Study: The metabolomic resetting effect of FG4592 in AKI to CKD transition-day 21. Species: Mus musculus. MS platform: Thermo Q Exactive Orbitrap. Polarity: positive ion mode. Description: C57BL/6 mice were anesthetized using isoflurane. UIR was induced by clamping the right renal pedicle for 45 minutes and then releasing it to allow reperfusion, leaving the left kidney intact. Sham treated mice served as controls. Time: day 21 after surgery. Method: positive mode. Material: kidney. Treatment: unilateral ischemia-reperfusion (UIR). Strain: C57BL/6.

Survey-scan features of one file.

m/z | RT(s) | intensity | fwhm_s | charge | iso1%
302.3 | 779 | 2.0e6 | 8 | - | -
110.5 | 779 | 4.9e5 | 12 | - | -
402.3 | 779 | 4.7e5 | 11 | - | -
160.1 | 779 | 2.2e5 | 17 | - | -
117.1 | 779 | 2.0e5 | 15 | - | -
144.1 | 780 | 1.0e6 | 21 | - | -
130.1 | 780 | 7.4e5 | 14 | - | -
114.1 | 780 | 7.0e5 | 23 | - | -
583.3 | 780 | 5.3e5 | 6 | - | -
126.1 | 780 | 4.7e5 | 8 | - | -
141.1 | 780 | 4.6e5 | 14 | - | -
140.1 | 780 | 3.6e5 | 9 | - | -
194.1 | 780 | 3.5e5 | 14 | - | -
180.1 | 780 | 2.3e5 | 14 | - | -
155.0 | 782 | 2.3e6 | 15 | - | -
171.1 | 782 | 1.7e6 | 15 | - | -
137.0 | 782 | 1.7e6 | 18 | - | -
104.1 | 782 | 1.3e6 | 38 | - | -
313.3 | 782 | 7.2e5 | 33 | - | -
228.2 | 782 | 6.9e5 | 5 | - | -
332.3 | 782 | 5.6e5 | 9 | - | -
112.5 | 782 | 5.2e5 | 23 | - | -
107.1 | 782 | 4.5e5 | 32 | - | -
146.1 | 782 | 4.1e5 | 32 | - | -
328.3 | 782 | 3.2e5 | 8 | - | -
121.1 | 782 | 3.0e5 | 8 | - | -
187.1 | 782 | 2.9e5 | 17 | - | -
133.1 | 782 | 2.7e5 | 15 | - | -
98.1 | 782 | 2.5e5 | 14 | - | -
202.0 | 782 | 2.1e5 | 30 | - | -
118.1 | 783 | 2.5e6 | 42 | 1 | 9
360.3 | 783 | 2.5e6 | 6 | 1 | 8
316.3 | 783 | 1.9e6 | 12 | - | -
502.3 | 783 | 1.7e6 | 12 | 1 | 27
262.3 | 783 | 9.8e5 | 5 | - | -
136.1 | 783 | 7.7e5 | 6 | - | -
478.2 | 783 | 7.3e5 | 6 | - | -
128.1 | 783 | 7.2e5 | 69 | - | -
200.0 | 783 | 4.8e5 | 140 | - | -
319.3 | 783 | 4.2e5 | 9 | - | -
91.5 | 783 | 3.5e5 | 17 | - | -
787.7 | 783 | 3.4e5 | 15 | - | -
186.1 | 783 | 2.7e5 | 21 | - | -
167.0 | 783 | 2.4e5 | 11 | - | -
779.5 | 783 | 2.4e5 | 8 | - | -
501.5 | 783 | 2.3e5 | 6 | - | -
548.3 | 783 | 1.9e5 | 33 | - | -
181.1 | 783 | 1.6e5 | 17 | - | -
301.3 | 785 | 2.1e6 | 6 | - | -
199.2 | 785 | 6.3e5 | 20 | - | -
111.1 | 785 | 5.4e5 | 18 | - | -
344.3 | 785 | 3.9e5 | 6 | - | -
251.3 | 785 | 3.0e5 | 6 | - | -
815.7 | 785 | 1.9e5 | 15 | - | -
512.4 | 785 | 1.7e5 | 9 | - | -
416.3 | 786 | 2.4e6 | 6 | - | -
111.5 | 786 | 1.7e6 | 86 | - | -
84.0 | 786 | 1.7e6 | 57 | - | -
183.0 | 786 | 1.1e6 | 6 | - | -
88.1 | 786 | 9.2e5 | 66 | - | -
570.3 | 786 | 7.6e5 | 14 | 1 | 34
228.3 | 786 | 6.2e5 | 7 | - | -
583.3 | 786 | 6.0e5 | 20 | - | -
551.5 | 786 | 4.9e5 | 24 | 1 | 43
573.3 | 786 | 4.4e5 | 26 | 1 | 59
154.1 | 786 | 2.7e5 | 17 | - | -
277.2 | 788 | 5.8e5 | 6 | - | -
151.1 | 788 | 5.7e5 | 8 | - | -
121.0 | 788 | 5.3e5 | 89 | - | -
168.0 | 788 | 4.0e5 | 29 | - | -
623.3 | 788 | 3.1e5 | 81 | - | -
154.0 | 788 | 2.8e5 | 39 | - | -
139.1 | 788 | 2.5e5 | 27 | - | -
122.1 | 788 | 2.3e5 | 26 | - | -
183.1 | 788 | 2.1e5 | 9 | - | -
595.3 | 788 | 2.0e5 | 14 | - | -
337.3 | 788 | 1.8e5 | 26 | - | -
526.3 | 789 | 2.5e6 | 59 | 1 | 31
185.0 | 789 | 2.0e6 | 101 | - | -
639.6 | 789 | 2.0e6 | 4 | 1 | 34
316.3 | 789 | 1.9e6 | 12 | - | -
338.3 | 789 | 1.7e6 | 6 | - | -
90.5 | 789 | 1.5e6 | 15 | - | -
372.3 | 789 | 1.4e6 | 6 | - | -
120.0 | 789 | 1.3e6 | 89 | - | -
382.3 | 789 | 1.1e6 | 8 | - | -
350.3 | 789 | 9.7e5 | 6 | - | -
92.7 | 789 | 7.8e5 | 8 | - | -
313.3 | 789 | 7.7e5 | 14 | - | -
126.1 | 789 | 5.9e5 | 57 | - | -
298.3 | 789 | 4.9e5 | 8 | - | -
150.1 | 789 | 4.8e5 | 12 | - | -
237.2 | 789 | 4.0e5 | 21 | - | -
125.5 | 789 | 3.2e5 | 35 | - | -
182.0 | 789 | 3.1e5 | 26 | - | -
242.2 | 789 | 2.9e5 | 6 | - | -
491.3 | 789 | 2.5e5 | 20 | - | -
747.5 | 789 | 2.3e5 | 54 | - | -
118.1 | 791 | 2.3e6 | 8 | - | -
102.1 | 791 | 2.1e6 | 18 | - | -
361.3 | 791 | 2.0e6 | 7 | 1 | 15
116.1 | 791 | 1.7e6 | 6 | 1 | 11
242.3 | 791 | 1.2e6 | 6 | - | -
527.3 | 791 | 7.0e5 | 17 | - | -
524.3 | 791 | 6.9e5 | 12 | - | -
128.1 | 791 | 6.3e5 | 9 | - | -
555.3 | 791 | 5.3e5 | 24 | - | -
133.5 | 791 | 5.2e5 | 47 | - | -
193.0 | 791 | 5.0e5 | 51 | - | -
91.5 | 791 | 4.9e5 | 54 | - | -
143.0 | 791 | 3.5e5 | 14 | - | -
191.1 | 791 | 2.8e5 | 9 | - | -
514.3 | 791 | 2.1e5 | 8 | - | -
164.1 | 791 | 2.1e5 | 14 | - | -
540.4 | 791 | 2.0e5 | 7 | - | -
137.1 | 791 | 2.0e5 | 8 | - | -
269.1 | 792 | 2.5e6 | 8 | - | -
132.1 | 792 | 2.1e6 | 12 | - | -
526.3 | 792 | 2.1e6 | 15 | 1 | 36
159.0 | 792 | 1.6e6 | 36 | 1 | 14
575.5 | 792 | 1.4e6 | 35 | - | -
227.1 | 792 | 1.0e6 | 6 | - | -
132.0 | 792 | 8.9e5 | 68 | - | -
723.6 | 792 | 8.7e5 | 6 | 1 | 48
120.1 | 792 | 7.7e5 | 11 | - | -
109.5 | 792 | 6.2e5 | 56 | - | -
814.7 | 792 | 6.0e5 | 17 | - | -
145.0 | 792 | 5.9e5 | 56 | - | -
99.5 | 792 | 5.3e5 | 56 | - | -
146.1 | 792 | 4.9e5 | 15 | - | -
110.5 | 792 | 4.3e5 | 12 | - | -
128.1 | 792 | 4.0e5 | 8 | - | -
206.1 | 792 | 3.2e5 | 18 | - | -
289.3 | 792 | 3.1e5 | 23 | - | -
187.1 | 792 | 2.9e5 | 21 | - | -
237.0 | 792 | 2.9e5 | 29 | - | -
788.6 | 792 | 2.8e5 | 29 | - | -
157.1 | 792 | 2.3e5 | 12 | - | -
167.1 | 792 | 1.8e5 | 20 | - | -
91.0 | 792 | 1.7e5 | 7 | - | -
155.0 | 794 | 1.7e6 | 11 | - | -
137.0 | 794 | 1.6e6 | 11 | - | -
256.3 | 794 | 1.1e6 | 5 | - | -
131.1 | 794 | 5.5e5 | 41 | - | -
551.5 | 794 | 5.3e5 | 17 | - | -
344.3 | 794 | 3.8e5 | 12 | - | -
138.1 | 794 | 3.7e5 | 62 | - | -
303.3 | 794 | 3.6e5 | 8 | - | -
509.3 | 794 | 3.5e5 | 24 | - | -
568.3 | 794 | 1.6e5 | 12 | - | -
442.4 | 795 | 1.7e6 | 5 | - | -
286.3 | 795 | 1.3e6 | 9 | - | -
196.0 | 795 | 1.1e6 | 54 | - | -
240.1 | 795 | 7.3e5 | 6 | - | -
336.3 | 795 | 4.9e5 | 17 | - | -
108.0 | 795 | 4.7e5 | 30 | - | -
119.1 | 795 | 4.0e5 | 9 | - | -
135.1 | 795 | 2.5e5 | 8 | - | -
167.0 | 795 | 2.4e5 | 17 | - | -
340.3 | 795 | 2.0e5 | 9 | - | -
116.5 | 795 | 1.9e5 | 23 | - | -
155.1 | 795 | 1.8e5 | 11 | - | -
110.1 | 795 | 1.7e5 | 28 | - | -
166.0 | 797 | 1.8e6 | 51 | 1 | 7
546.3 | 797 | 1.6e6 | 15 | 1 | 29
341.2 | 797 | 1.3e6 | 5 | - | -
198.0 | 797 | 1.0e6 | 81 | - | -
130.5 | 797 | 9.9e5 | 68 | - | -
331.3 | 797 | 9.6e5 | 35 | - | -
330.3 | 797 | 8.6e5 | 8 | - | -
267.1 | 797 | 8.2e5 | 5 | - | -
296.3 | 797 | 7.3e5 | 6 | 1 | 19
209.0 | 797 | 6.0e5 | 74 | - | -
223.1 | 797 | 5.3e5 | 81 | - | -
287.3 | 797 | 5.2e5 | 16 | - | -
177.1 | 797 | 4.8e5 | 8 | - | -
167.0 | 797 | 3.1e5 | 30 | - | -
141.0 | 797 | 3.0e5 | 11 | - | -
398.4 | 799 | 1.3e6 | 6 | - | -
218.2 | 799 | 1.2e6 | 5 | 1 | 15
358.3 | 799 | 1.2e6 | 6 | - | -
199.2 | 799 | 6.7e5 | 29 | - | -
112.5 | 799 | 6.0e5 | 22 | - | -
228.0 | 799 | 4.3e5 | 31 | - | -
392.3 | 799 | 3.5e5 | 8 | - | -
442.4 | 799 | 2.8e5 | 9 | - | -
100.5 | 799 | 2.5e5 | 17 | - | -
224.1 | 799 | 2.2e5 | 6 | - | -
158.0 | 799 | 2.0e5 | 15 | - | -
299.1 | 799 | 1.7e5 | 8 | - | -
142.0 | 800 | 2.5e6 | 46 | 1 | 6
137.0 | 800 | 1.3e6 | 6 | - | -
90.5 | 800 | 1.2e6 | 25 | - | -
814.7 | 800 | 7.3e5 | 8 | 1 | 27
503.3 | 800 | 5.9e5 | 16 | - | -
389.3 | 800 | 4.5e5 | 6 | - | -
312.3 | 800 | 3.8e5 | 15 | - | -
219.2 | 800 | 3.4e5 | 5 | - | -
295.2 | 800 | 3.2e5 | 6 | - | -
130.2 | 800 | 2.4e5 | 15 | - | -
269.1 | 802 | 2.4e6 | 5 | - | -
166.1 | 802 | 1.2e6 | 11 | 1 | 11
226.0 | 802 | 9.8e5 | 33 | - | -
193.1 | 802 | 9.2e5 | 15 | - | -
242.3 | 802 | 9.2e5 | 6 | - | -
187.0 | 802 | 7.7e5 | 92 | - | -
787.7 | 802 | 4.7e5 | 15 | - | -
342.3 | 802 | 4.1e5 | 22 | - | -
200.0 | 802 | 4.0e5 | 65 | - | -
119.1 | 802 | 2.9e5 | 9 | - | -
99.0 | 802 | 2.6e5 | 8 | - | -
152.0 | 802 | 2.3e5 | 29 | - | -
158.0 | 802 | 2.2e5 | 15 | - | -
103.1 | 802 | 1.8e5 | 26 | - | -
116.1 | 803 | 2.1e6 | 40 | 1 | 9
132.1 | 803 | 2.0e6 | 10 | - | -
327.0 | 803 | 1.5e6 | 6 | - | -
329.0 | 803 | 1.4e6 | 6 | - | -
298.3 | 803 | 1.3e6 | 6 | - | -
84.1 | 803 | 1.1e6 | 65 | - | -
317.2 | 803 | 1.0e6 | 10 | - | -
318.3 | 803 | 4.4e5 | 28 | - | -
345.2 | 803 | 3.5e5 | 13 | - | -
167.0 | 803 | 2.9e5 | 60 | - | -
161.0 | 803 | 2.7e5 | 59 | - | -
106.0 | 803 | 2.5e5 | 81 | - | -
142.1 | 803 | 2.5e5 | 27 | - | -
122.1 | 803 | 2.2e5 | 18 | - | -
153.1 | 803 | 2.2e5 | 21 | - | -
339.3 | 803 | 2.1e5 | 48 | - | -
484.4 | 805 | 1.4e6 | 4 | - | -
441.4 | 805 | 1.1e6 | 6 | - | -
226.0 | 805 | 7.6e5 | 10 | - | -
420.4 | 805 | 6.5e5 | 4 | - | -
158.1 | 805 | 5.7e5 | 129 | - | -
146.1 | 805 | 5.1e5 | 9 | - | -
131.1 | 805 | 4.7e5 | 30 | - | -
333.3 | 805 | 4.3e5 | 21 | - | -
143.0 | 805 | 3.4e5 | 24 | - | -
354.9 | 805 | 2.7e5 | 54 | - | -
160.1 | 805 | 2.7e5 | 12 | - | -
98.1 | 805 | 2.7e5 | 24 | - | -
170.1 | 805 | 2.2e5 | 62 | - | -
139.1 | 805 | 2.2e5 | 17 | - | -
200.1 | 805 | 2.1e5 | 9 | - | -
424.3 | 806 | 1.5e6 | 9 | - | -
335.2 | 806 | 1.5e6 | 12 | 1 | 34
199.2 | 806 | 5.9e5 | 22 | - | -
346.3 | 806 | 5.2e5 | 7 | - | -
281.2 | 806 | 3.8e5 | 39 | - | -
835.5 | 806 | 3.1e5 | 35 | - | -
164.0 | 806 | 3.0e5 | 7 | - | -
331.7 | 806 | 2.9e5 | 10 | - | -
801.7 | 806 | 2.6e5 | 18 | - | -
320.2 | 806 | 2.1e5 | 7 | - | -
204.1 | 806 | 1.7e5 | 18 | - | -
773.5 | 808 | 1.8e6 | 6 | 1 | 44
449.3 | 808 | 1.5e6 | 7 | - | -
544.3 | 808 | 1.5e6 | 15 | 1 | 31
572.4 | 808 | 9.0e5 | 13 | 1 | 43
316.3 | 808 | 6.6e5 | 15 | - | -
338.3 | 808 | 3.9e5 | 12 | - | -
573.4 | 808 | 3.9e5 | 12 | - | -
168.0 | 808 | 3.0e5 | 15 | - | -
154.1 | 808 | 2.5e5 | 56 | - | -
419.8 | 808 | 2.5e5 | 6 | - | -
466.3 | 808 | 2.5e5 | 66 | - | -
99.1 | 808 | 2.4e5 | 27 | - | -
310.2 | 808 | 1.7e5 | 21 | - | -
502.3 | 809 | 1.9e6 | 16 | - | -
171.1 | 809 | 1.7e6 | 31 | 1 | 8
137.0 | 809 | 1.6e6 | 22 | - | -
388.3 | 809 | 1.1e6 | 13 | - | -
166.1 | 809 | 1.1e6 | 13 | - | -
242.3 | 809 | 9.9e5 | 7 | - | -
179.0 | 809 | 6.1e5 | 65 | - | -
432.3 | 809 | 5.0e5 | 6 | - | -
153.0 | 809 | 4.0e5 | 43 | - | -
454.8 | 809 | 3.8e5 | 6 | - | -
119.1 | 809 | 3.7e5 | 9 | - | -
144.0 | 809 | 3.5e5 | 24 | - | -
193.2 | 809 | 2.8e5 | 10 | - | -
345.9 | 809 | 2.3e5 | 13 | - | -
115.0 | 809 | 2.0e5 | 27 | - | -
175.0 | 809 | 1.6e5 | 37 | - | -
256.6 | 810 | 2.4e6 | 6 | 1 | 14
328.3 | 810 | 2.2e6 | 9 | 1 | 22
183.0 | 810 | 1.4e6 | 65 | - | -
104.1 | 810 | 1.4e6 | 27 | - | -
779.5 | 810 | 7.3e5 | 7 | - | -
457.3 | 810 | 3.9e5 | 6 | - | -
185.0 | 810 | 3.1e5 | 50 | - | -
206.1 | 810 | 3.0e5 | 36 | - | -
186.1 | 810 | 2.4e5 | 30 | - | -
584.9 | 810 | 2.4e5 | 18 | - | -
99.0 | 810 | 1.9e5 | 28 | - | -
310.3 | 810 | 1.7e5 | 12 | - | -
344.3 | 812 | 2.6e6 | 9 | - | -
444.4 | 812 | 2.2e6 | 6 | 1 | 28
102.1 | 812 | 1.8e6 | 7 | - | -
455.8 | 812 | 1.2e6 | 16 | 1 | 42
378.3 | 812 | 1.1e6 | 7 | - | -
236.1 | 812 | 8.4e5 | 15 | - | -
577.5 | 812 | 8.0e5 | 63 | - | -
456.3 | 812 | 7.2e5 | 7 | - | -
328.4 | 812 | 6.5e5 | 15 | - | -
460.3 | 812 | 6.0e5 | 6 | - | -
300.3 | 812 | 5.5e5 | 6 | - | -
92.7 | 812 | 4.1e5 | 24 | - | -
252.1 | 812 | 3.9e5 | 10 | - | -
233.6 | 812 | 2.3e5 | 13 | - | -
480.3 | 813 | 2.3e6 | 7 | 1 | 22
466.4 | 813 | 1.9e6 | 6 | 1 | 40
290.3 | 813 | 1.1e6 | 10 | - | -
516.4 | 813 | 9.8e5 | 28 | 1 | 42
240.2 | 813 | 8.4e5 | 13 | - | -
398.3 | 813 | 7.9e5 | 6 | - | -
92.7 | 813 | 7.7e5 | 10 | - | -
247.2 | 813 | 6.4e5 | 6 | - | -
787.7 | 813 | 6.3e5 | 10 | 1 | 80
673.5 | 813 | 5.9e5 | 51 | - | -
298.3 | 813 | 5.4e5 | 21 | - | -
697.5 | 813 | 5.3e5 | 21 | - | -
192.0 | 813 | 4.9e5 | 13 | - | -
233.0 | 813 | 4.0e5 | 13 | - | -
488.4 | 813 | 3.7e5 | 6 | - | -
129.1 | 813 | 3.7e5 | 13 | - | -
836.5 | 813 | 3.4e5 | 9 | - | -
216.0 | 813 | 3.0e5 | 21 | - | -
276.2 | 813 | 2.6e5 | 13 | - | -
167.1 | 813 | 2.6e5 | 56 | - | -
118.0 | 813 | 2.3e5 | 39 | - | -
280.2 | 815 | 2.4e6 | 6 | - | -
702.6 | 815 | 2.2e6 | 43 | - | -
299.2 | 815 | 1.5e6 | 4 | - | -
277.1 | 815 | 1.1e6 | 7 | - | -
257.2 | 815 | 9.8e5 | 7 | - | -
114.1 | 815 | 9.0e5 | 6 | - | -
568.3 | 815 | 7.6e5 | 9 | 1 | 34
529.5 | 815 | 6.6e5 | 7 | - | -
295.2 | 815 | 6.6e5 | 7 | - | -
358.2 | 815 | 6.1e5 | 10 | - | -
165.1 | 815 | 5.6e5 | 10 | - | -
265.3 | 815 | 5.5e5 | 10 | - | -
235.6 | 815 | 5.5e5 | 15 | - | -
107.1 | 815 | 4.7e5 | 36 | - | -
221.2 | 815 | 4.6e5 | 12 | - | -
502.3 | 815 | 4.3e5 | 9 | - | -
144.1 | 815 | 4.3e5 | 42 | - | -
257.6 | 815 | 4.2e5 | 7 | - | -
137.1 | 815 | 3.0e5 | 9 | - | -
184.1 | 815 | 2.8e5 | 21 | - | -
447.3 | 815 | 2.5e5 | 15 | - | -
401.4 | 816 | 2.8e6 | 6 | - | -
265.3 | 816 | 2.6e6 | 10 | 1 | 24
379.8 | 816 | 2.6e6 | 12 | 1 | 24
813.7 | 816 | 2.4e6 | 43 | - | -
256.1 | 816 | 2.1e6 | 15 | 1 | 17
235.1 | 816 | 2.0e6 | 15 | - | -
359.2 | 816 | 1.9e6 | 12 | 1 | 32
575.5 | 816 | 1.8e6 | 45 | 1 | 45
312.3 | 816 | 1.7e6 | 10 | - | -
190.0 | 816 | 1.4e6 | 13 | - | -
449.1 | 816 | 1.2e6 | 9 | 1 | 46
467.2 | 816 | 1.2e6 | 15 | 1 | 27
359.7 | 816 | 1.1e6 | 10 | - | -
183.0 | 816 | 1.1e6 | 6 | - | -
323.3 | 816 | 8.1e5 | 9 | - | -
380.3 | 816 | 7.5e5 | 13 | - | -
381.3 | 816 | 6.6e5 | 9 | - | -
297.2 | 816 | 6.3e5 | 12 | - | -
353.3 | 816 | 6.1e5 | 7 | - | -
361.3 | 816 | 5.8e5 | 17 | - | -
100.0 | 816 | 4.2e5 | 22 | - | -
786.6 | 816 | 4.1e5 | 16 | - | -
337.2 | 816 | 4.0e5 | 6 | - | -
244.1 | 816 | 3.9e5 | 10 | - | -
801.7 | 816 | 3.8e5 | 26 | 1 | 39
524.9 | 816 | 3.7e5 | 9 | - | -
324.3 | 816 | 3.3e5 | 16 | - | -
358.7 | 816 | 3.2e5 | 9 | - | -
182.0 | 816 | 2.7e5 | 45 | - | -
87.1 | 816 | 2.6e5 | 15 | - | -
563.6 | 816 | 1.9e5 | 6 | - | -
778.5 | 818 | 2.1e6 | 33 | 1 | 45
804.6 | 818 | 2.0e6 | 32 | 1 | 42
140.1 | 818 | 1.3e6 | 10 | - | -
256.2 | 818 | 1.1e6 | 6 | - | -
257.1 | 818 | 9.1e5 | 7 | - | -
787.7 | 818 | 8.4e5 | 24 | 1 | 60
231.0 | 818 | 8.4e5 | 15 | - | -
234.1 | 818 | 6.7e5 | 13 | - | -
188.0 | 818 | 5.8e5 | 15 | - | -
278.2 | 818 | 5.0e5 | 7 | - | -
360.7 | 818 | 5.0e5 | 9 | - | -
500.3 | 818 | 4.8e5 | 10 | - | -
410.3 | 818 | 4.3e5 | 10 | - | -
621.3 | 818 | 4.1e5 | 22 | - | -
517.5 | 818 | 3.4e5 | 11 | - | -
252.1 | 818 | 3.1e5 | 9 | - | -
